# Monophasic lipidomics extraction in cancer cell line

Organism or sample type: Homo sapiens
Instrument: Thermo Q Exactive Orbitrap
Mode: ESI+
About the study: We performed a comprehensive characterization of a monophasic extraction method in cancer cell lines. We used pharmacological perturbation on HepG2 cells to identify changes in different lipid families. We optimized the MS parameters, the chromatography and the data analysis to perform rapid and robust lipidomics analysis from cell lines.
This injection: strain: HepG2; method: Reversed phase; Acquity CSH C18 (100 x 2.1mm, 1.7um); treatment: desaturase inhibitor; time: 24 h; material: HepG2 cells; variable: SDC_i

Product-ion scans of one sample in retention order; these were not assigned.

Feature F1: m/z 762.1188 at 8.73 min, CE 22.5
mz	I(rel)
184.0732	100
185.0767	15

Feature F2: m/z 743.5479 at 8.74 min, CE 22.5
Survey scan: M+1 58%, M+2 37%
mz	I(rel)
602.5222	100
313.2736	20
314.2767	14
601.5183	13
66.9472	4
95.0855	4

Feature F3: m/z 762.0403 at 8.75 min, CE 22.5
mz	I(rel)
184.0733	100
185.0768	15

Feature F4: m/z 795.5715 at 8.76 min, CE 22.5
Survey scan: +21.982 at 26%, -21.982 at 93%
mz	I(rel)
654.5453	100
653.5425	34
652.5359	22
184.0743	9

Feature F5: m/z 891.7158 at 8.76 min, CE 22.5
mz	I(rel)
184.0733	100
631.5620	64
706.5832	40
760.5825	31
729.6410	6
399.9586	6
407.8445	6
181.9030	6
785.3072	6
579.5517	5

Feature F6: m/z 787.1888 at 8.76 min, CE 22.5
mz	I(rel)
184.0732	100
185.0767	4

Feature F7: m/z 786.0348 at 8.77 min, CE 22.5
mz	I(rel)
184.0733	100

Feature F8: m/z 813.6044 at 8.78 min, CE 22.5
mz	I(rel)
184.0734	100
185.0770	30
186.0778	17
629.5502	10
341.3051	6
813.6083	6

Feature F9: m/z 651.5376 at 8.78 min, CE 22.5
mz	I(rel)
651.5367	100
95.0858	14
595.3620	12
377.4274	11
91.0543	11
115.9501	10
187.0599	9
65.9451	7

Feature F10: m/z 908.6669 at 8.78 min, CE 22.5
mz	I(rel)
631.5659	100
566.5504	12
584.5592	5

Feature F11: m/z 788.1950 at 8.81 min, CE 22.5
mz	I(rel)
184.0733	100
185.0768	15

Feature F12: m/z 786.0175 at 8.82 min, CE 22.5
mz	I(rel)
184.0733	100

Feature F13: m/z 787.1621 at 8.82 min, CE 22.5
mz	I(rel)
184.0733	100
185.0768	4

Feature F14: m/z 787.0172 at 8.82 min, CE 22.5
mz	I(rel)
184.0732	100
185.0767	3

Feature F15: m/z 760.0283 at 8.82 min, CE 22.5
mz	I(rel)
184.0733	100

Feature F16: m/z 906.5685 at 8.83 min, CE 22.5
mz	I(rel)
808.5819	100
625.5173	51
749.5056	47
146.9818	25
629.5461	23
86.0964	17
603.5303	6
341.3038	6
184.0729	5
888.0083	4
404.0730	4
422.8642	4
328.2229	4
572.4834	4
208.1146	3
89.0676	3
84.8944	3

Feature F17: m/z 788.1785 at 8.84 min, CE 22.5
mz	I(rel)
184.0732	100
185.0767	15

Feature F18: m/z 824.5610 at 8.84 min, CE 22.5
mz	I(rel)
184.0733	100
162.9558	10
765.4810	8
86.0966	3

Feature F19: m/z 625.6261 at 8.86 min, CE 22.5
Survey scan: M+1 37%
mz	I(rel)
88.1121	100

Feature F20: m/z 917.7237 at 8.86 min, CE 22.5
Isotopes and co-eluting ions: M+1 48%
mz	I(rel)
184.0734	100
786.5967	24
657.5777	16
758.3058	5
302.7834	4
737.1559	4
333.8274	4
164.1433	3

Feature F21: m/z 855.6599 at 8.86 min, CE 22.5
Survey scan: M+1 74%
mz	I(rel)
627.5347	100
88.1121	22
339.2887	18
184.0730	9
201.8123	5
127.1104	5
152.9038	4

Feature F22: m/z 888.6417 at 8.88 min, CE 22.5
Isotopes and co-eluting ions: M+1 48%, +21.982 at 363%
mz	I(rel)
184.0733	100
888.6399	5

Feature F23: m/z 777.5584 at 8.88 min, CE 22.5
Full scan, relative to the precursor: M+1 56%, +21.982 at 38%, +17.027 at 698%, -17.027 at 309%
mz	I(rel)
605.5506	100
184.0733	43
185.0766	9
186.0775	7
83.0855	4
265.2521	4
339.2897	3

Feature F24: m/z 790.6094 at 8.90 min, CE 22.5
mz	I(rel)
605.5504	100
184.0733	10
649.5164	6
164.0083	5
185.0769	4
186.0777	4
265.2525	4
95.0855	4

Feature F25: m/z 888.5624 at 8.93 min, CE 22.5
mz	I(rel)
184.0733	100
283.0186	19
284.0219	3

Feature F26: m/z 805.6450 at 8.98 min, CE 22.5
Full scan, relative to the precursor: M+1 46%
mz	I(rel)
577.5190	100
88.1121	33
184.0734	27
553.1198	3
575.3452	3

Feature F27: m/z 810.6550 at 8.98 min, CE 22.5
mz	I(rel)
184.0734	100

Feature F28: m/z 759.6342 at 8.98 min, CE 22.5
mz	I(rel)
184.0733	100

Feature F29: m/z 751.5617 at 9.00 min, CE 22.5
mz	I(rel)
88.1121	100
184.0734	61
185.0768	20
186.0779	14
89.1154	12

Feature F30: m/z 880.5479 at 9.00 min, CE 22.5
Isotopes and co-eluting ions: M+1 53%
mz	I(rel)
782.5679	100
599.5012	45
723.4946	42
146.9823	19
184.0733	16
831.8643	11
356.6783	9
447.4134	9
340.8257	9
95.9621	8

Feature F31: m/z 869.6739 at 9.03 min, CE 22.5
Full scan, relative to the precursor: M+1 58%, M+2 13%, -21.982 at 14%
mz	I(rel)
102.1279	100
627.5339	65
341.3040	17
547.1654	4
631.4388	4
151.0749	4

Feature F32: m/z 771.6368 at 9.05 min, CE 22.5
mz	I(rel)
630.5444	100
184.0733	71
342.3080	22
343.3111	21
628.5383	20
629.5415	18
341.3044	12
344.3138	8
70.0608	5
204.1828	4
95.0855	4
203.1792	3
119.0853	3
81.0699	3
91.0540	3

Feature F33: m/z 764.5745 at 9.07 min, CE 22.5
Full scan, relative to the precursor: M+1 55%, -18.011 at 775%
mz	I(rel)
102.1278	100
184.0733	8

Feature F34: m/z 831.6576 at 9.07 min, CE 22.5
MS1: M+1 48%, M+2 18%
mz	I(rel)
603.5347	100
184.0732	59
88.1121	27
185.0774	6
819.3590	4
68.9180	4
67.0597	3
78.9680	3

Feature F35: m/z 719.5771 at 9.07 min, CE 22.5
mz	I(rel)
578.5225	100
184.0733	34
577.5195	9
185.0769	5

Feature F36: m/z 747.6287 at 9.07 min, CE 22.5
mz	I(rel)
184.0734	100
606.5444	28
185.0769	13
605.5414	6
604.5372	6
186.0776	4

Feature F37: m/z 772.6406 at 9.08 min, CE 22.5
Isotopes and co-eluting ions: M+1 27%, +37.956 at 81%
mz	I(rel)
184.0733	100
631.5484	13
185.0769	11
629.5427	4
342.3084	3

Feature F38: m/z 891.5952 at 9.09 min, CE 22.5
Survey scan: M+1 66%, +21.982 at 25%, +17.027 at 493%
mz	I(rel)
631.5648	100
341.3049	49
184.0731	30
377.7532	5
842.2723	5
330.0313	4
374.1066	4
90.9709	4
161.0187	4
75.0286	4

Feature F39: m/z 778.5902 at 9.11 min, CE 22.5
mz	I(rel)
116.1434	100
593.5507	59
184.0735	26
185.0768	7
186.0784	6

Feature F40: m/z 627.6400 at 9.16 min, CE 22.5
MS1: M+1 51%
mz	I(rel)
88.1121	100

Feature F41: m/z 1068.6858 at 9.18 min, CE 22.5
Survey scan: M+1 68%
mz	I(rel)
628.6029	100
264.2684	93
646.6127	62
616.6010	27
970.7195	25
630.6143	12
282.2787	10
252.2687	10
382.3665	4
247.2423	4
808.6563	4
647.6149	3
181.8127	3

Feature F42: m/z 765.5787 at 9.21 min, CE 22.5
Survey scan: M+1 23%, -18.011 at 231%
mz	I(rel)
184.0733	100
102.1277	98
185.0770	34
186.0777	23
103.1310	14
164.0085	12
60.0809	4
625.5218	3

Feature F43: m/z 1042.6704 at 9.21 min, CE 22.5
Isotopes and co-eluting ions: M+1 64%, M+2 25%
mz	I(rel)
602.5858	100
264.2686	94
620.5978	77
590.5838	26
252.2694	11
282.2792	10
604.6060	10
944.6934	9
188.9426	6
782.6458	5
230.2932	4

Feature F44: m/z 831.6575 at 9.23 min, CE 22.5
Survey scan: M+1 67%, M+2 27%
mz	I(rel)
603.5355	100
88.1121	28
184.0737	20
573.3724	4
128.0068	4
159.0484	4
245.2375	4
357.0356	4

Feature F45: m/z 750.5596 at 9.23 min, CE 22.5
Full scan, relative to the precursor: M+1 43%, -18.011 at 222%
mz	I(rel)
88.1121	100
89.1155	7
184.0742	4

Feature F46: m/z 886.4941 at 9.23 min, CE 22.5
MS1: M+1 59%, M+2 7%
mz	I(rel)
788.5187	100

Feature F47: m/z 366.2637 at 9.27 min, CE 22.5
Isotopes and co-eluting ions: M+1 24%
mz	I(rel)
88.1121	100

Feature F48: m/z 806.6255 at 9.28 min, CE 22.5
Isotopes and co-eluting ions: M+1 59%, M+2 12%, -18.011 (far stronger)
mz	I(rel)
184.0732	100
665.5499	14
806.6340	14

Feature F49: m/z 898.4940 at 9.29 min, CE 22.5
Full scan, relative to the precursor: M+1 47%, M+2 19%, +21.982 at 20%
mz	I(rel)
800.5160	100
88.9469	4
568.5833	3
349.2475	3
65.0059	3

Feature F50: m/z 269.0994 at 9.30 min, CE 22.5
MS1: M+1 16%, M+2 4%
mz	I(rel)
269.0992	100
116.1429	6
240.2072	2
114.0479	1
51.0185	1

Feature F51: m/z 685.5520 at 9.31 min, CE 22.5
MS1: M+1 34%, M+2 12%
mz	I(rel)
534.1489	100
275.2265	98
533.6928	94
102.1271	89
471.0676	83
230.8049	81

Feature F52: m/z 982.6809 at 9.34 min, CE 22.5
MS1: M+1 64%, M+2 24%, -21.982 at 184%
mz	I(rel)
982.6797	100
815.4296	6
606.5380	5
445.1033	5
352.8464	5
843.8127	5
393.9973	4
563.3309	4
88.0670	4

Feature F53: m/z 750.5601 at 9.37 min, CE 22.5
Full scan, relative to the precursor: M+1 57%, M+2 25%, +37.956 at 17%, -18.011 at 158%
mz	I(rel)
88.1121	100
184.0734	7

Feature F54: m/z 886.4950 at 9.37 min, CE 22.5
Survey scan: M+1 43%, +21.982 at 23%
mz	I(rel)
788.5179	100
814.7377	4
552.7573	3
625.2573	3

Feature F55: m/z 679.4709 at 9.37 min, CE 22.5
mz	I(rel)
88.1121	100
577.4454	24
182.0485	22
526.0244	22
300.8831	21
287.8366	19
225.8839	19
136.0475	19
54.0604	15

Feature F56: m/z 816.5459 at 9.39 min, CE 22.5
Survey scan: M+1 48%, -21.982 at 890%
mz	I(rel)
675.5338	100
631.5658	68
164.0084	57
816.5444	45
773.5128	45
341.3058	21
184.0736	18
653.5508	11
120.9659	9
88.1123	8
608.2151	6
236.1021	4
66.9726	4
88.0388	4
61.9736	3

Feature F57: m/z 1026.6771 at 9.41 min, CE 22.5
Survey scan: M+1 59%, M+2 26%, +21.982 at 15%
mz	I(rel)
264.2684	100
604.6025	65
928.7043	27
586.5930	19
282.2776	14
252.2691	8
766.6534	4
574.5891	3
340.3549	3

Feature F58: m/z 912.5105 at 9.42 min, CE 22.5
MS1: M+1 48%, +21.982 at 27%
mz	I(rel)
814.5323	100

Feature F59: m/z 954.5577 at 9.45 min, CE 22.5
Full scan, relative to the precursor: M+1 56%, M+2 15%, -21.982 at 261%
mz	I(rel)
834.5984	100
651.5311	54
775.5186	45
86.0963	10
369.2922	8
735.8508	7
353.3945	7
503.0909	7
68.0439	6
68.1016	6

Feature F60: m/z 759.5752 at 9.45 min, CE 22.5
mz	I(rel)
184.0732	100
618.5537	33
617.5504	5
